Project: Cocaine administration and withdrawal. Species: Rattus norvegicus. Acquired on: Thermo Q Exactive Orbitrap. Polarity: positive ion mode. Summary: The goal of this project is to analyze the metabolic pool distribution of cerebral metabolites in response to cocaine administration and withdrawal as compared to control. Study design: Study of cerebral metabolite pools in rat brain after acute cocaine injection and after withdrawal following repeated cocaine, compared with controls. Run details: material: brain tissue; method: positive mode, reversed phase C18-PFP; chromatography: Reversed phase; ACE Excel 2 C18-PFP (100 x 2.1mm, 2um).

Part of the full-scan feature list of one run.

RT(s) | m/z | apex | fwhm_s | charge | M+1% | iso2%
210 | 448.8 | 1.6e5 | 3 | - | - | -
212 | 631.1 | 1.8e5 | 2 | - | - | -
213 | 357.2 | 3.0e5 | 2 | 1 | 27 | -
214 | 102.2 | 3.5e5 | 113 | - | - | -
215 | 96.8 | 1.9e6 | 115 | 1 | 4 | -
216 | 204.2 | 1.6e5 | 2 | - | - | -
217 | 379.3 | 2.9e5 | 2 | - | - | -
218 | 920.8 | 1.8e5 | 3 | - | - | -
221 | 401.3 | 3.8e5 | 2 | 1 | 13 | -
222 | 280.3 | 1.9e5 | 2 | 1 | 23 | -
224 | 168.1 | 2.1e5 | 3 | - | - | -
224 | 150.2 | 6.7e6 | 2 | - | - | -
224 | 151.2 | 1.5e6 | 2 | 1 | 13 | -
224 | 181.6 | 9.5e5 | 1 | 1 | 19 | -
224 | 299.0 | 8.8e5 | 2 | - | - | -
224 | 167.0 | 6.3e5 | 2 | - | - | -
224 | 300.0 | 4.0e5 | 2 | 1 | 23 | -
224 | 298.2 | 2.7e5 | 2 | - | - | -
224 | 423.4 | 2.7e5 | 2 | 1 | 9 | 15
224 | 172.1 | 1.9e5 | 2 | - | - | -
224 | 166.3 | 1.8e5 | 2 | - | - | -
224 | 149.3 | 3.9e5 | 3 | - | - | -
224 | 916.2 | 2.5e5 | 5 | - | - | -
225 | 916.8 | 7.7e5 | 2 | - | - | -
226 | 180.1 | 5.8e5 | 3 | - | - | -
226 | 163.1 | 2.0e5 | 3 | - | - | -
227 | 445.4 | 3.9e5 | 2 | 1 | 10 | -
228 | 849.1 | 4.4e5 | 2 | 1 | 20 | -
228 | 883.4 | 3.2e5 | 3 | - | - | -
228 | 848.6 | 2.9e5 | 2 | - | - | -
228 | 889.3 | 2.1e5 | 2 | 1 | 32 | -
228 | 899.9 | 1.9e5 | 2 | - | - | -
228 | 898.9 | 1.9e5 | 2 | - | - | -
228 | 95.8 | 2.4e5 | 23 | - | - | -
229 | 171.2 | 2.4e6 | 3 | 1 | 9 | -
229 | 243.1 | 4.4e5 | 2 | 1 | 15 | 5
229 | 341.0 | 2.3e5 | 2 | 1 | 19 | -
231 | 467.4 | 3.8e5 | 2 | - | - | -
233 | 489.4 | 3.1e5 | 2 | 1 | 15 | -
234 | 318.9 | 9.5e5 | 2 | - | - | -
234 | 602.9 | 7.7e5 | 2 | - | - | -
234 | 301.2 | 7.0e5 | 2 | - | - | -
234 | 603.9 | 6.7e5 | 2 | 1 | 47 | 17
234 | 302.2 | 4.7e5 | 2 | 1 | 31 | 8
234 | 320.0 | 4.3e5 | 2 | 1 | 30 | 11
234 | 602.0 | 2.7e5 | 2 | - | - | -
234 | 300.2 | 1.7e5 | 2 | - | - | -
234 | 196.1 | 3.3e5 | 3 | 1 | 24 | -
236 | 511.5 | 3.6e5 | 2 | - | - | -
237 | 212.0 | 2.6e5 | 2 | - | - | -
238 | 533.5 | 2.6e5 | 2 | - | - | -
239 | 220.0 | 2.0e5 | 2 | 1 | 16 | -
240 | 555.5 | 2.9e5 | 2 | 1 | 16 | -
241 | 366.3 | 8.2e5 | 2 | 1 | 23 | 4
242 | 577.5 | 2.7e5 | 2 | - | - | -
244 | 599.5 | 2.0e5 | 3 | - | - | -
247 | 139.2 | 3.0e5 | 3 | 1 | 13 | -
247 | 212.0 | 6.1e5 | 2 | - | - | -
247 | 846.1 | 2.5e5 | 3 | - | - | -
247 | 195.2 | 2.1e5 | 3 | - | - | -
247 | 213.0 | 1.6e5 | 2 | - | - | -
248 | 840.8 | 2.4e5 | 2 | - | - | -
248 | 914.2 | 1.9e5 | 3 | - | - | -
248 | 908.8 | 1.0e6 | 3 | 1 | 21 | 6
249 | 908.3 | 4.4e5 | 3 | - | - | -
249 | 989.4 | 2.2e5 | 4 | - | - | -
250 | 449.8 | 1.9e5 | 2 | 1 | 8 | -
252 | 464.4 | 1.8e5 | 2 | 1 | 22 | -
252 | 687.6 | 1.6e5 | 2 | 1 | 16 | -
253 | 479.2 | 1.8e5 | 2 | - | - | -
254 | 864.8 | 2.6e5 | 2 | 1 | 29 | -
254 | 932.9 | 1.2e6 | 2 | - | - | -
254 | 937.8 | 2.1e5 | 3 | 1 | 74 | -
254 | 870.1 | 1.7e5 | 3 | 1 | 65 | -
254 | 939.7 | 1.6e5 | 4 | 1 | 91 | -
255 | 95.8 | 3.1e5 | 4 | - | - | -
255 | 493.9 | 2.0e5 | 2 | - | - | -
256 | 508.6 | 2.1e5 | 2 | - | - | -
258 | 523.2 | 1.8e5 | 2 | - | - | -
258 | 181.1 | 4.7e5 | 2 | - | - | -
258 | 198.0 | 2.1e5 | 2 | - | - | -
259 | 537.9 | 2.7e5 | 2 | - | - | -
260 | 552.6 | 3.0e5 | 1 | - | - | -
261 | 567.3 | 2.3e5 | 2 | - | - | -
263 | 582.0 | 1.8e5 | 2 | - | - | -
264 | 596.7 | 2.5e5 | 2 | - | - | -
268 | 96.1 | 3.2e5 | 6 | - | - | -
270 | 465.5 | 1.7e5 | 2 | 1 | 21 | -
271 | 242.0 | 1.9e6 | 2 | 1 | 15 | 5
271 | 225.2 | 8.4e5 | 2 | - | - | -
271 | 256.3 | 3.5e5 | 2 | - | - | -
271 | 226.1 | 1.1e6 | 2 | - | - | -
271 | 209.2 | 3.5e5 | 2 | - | - | -
271 | 227.1 | 3.3e5 | 2 | 1 | 16 | -
272 | 199.2 | 3.6e5 | 2 | - | - | -
284 | 239.3 | 1.9e5 | 3 | 1 | 20 | -
285 | 158.2 | 4.9e5 | 2 | 1 | 10 | -
288 | 279.2 | 1.8e5 | 2 | 1 | 25 | -
290 | 910.7 | 1.8e5 | 2 | - | - | -
290 | 881.9 | 1.8e5 | 3 | 1 | 55 | -
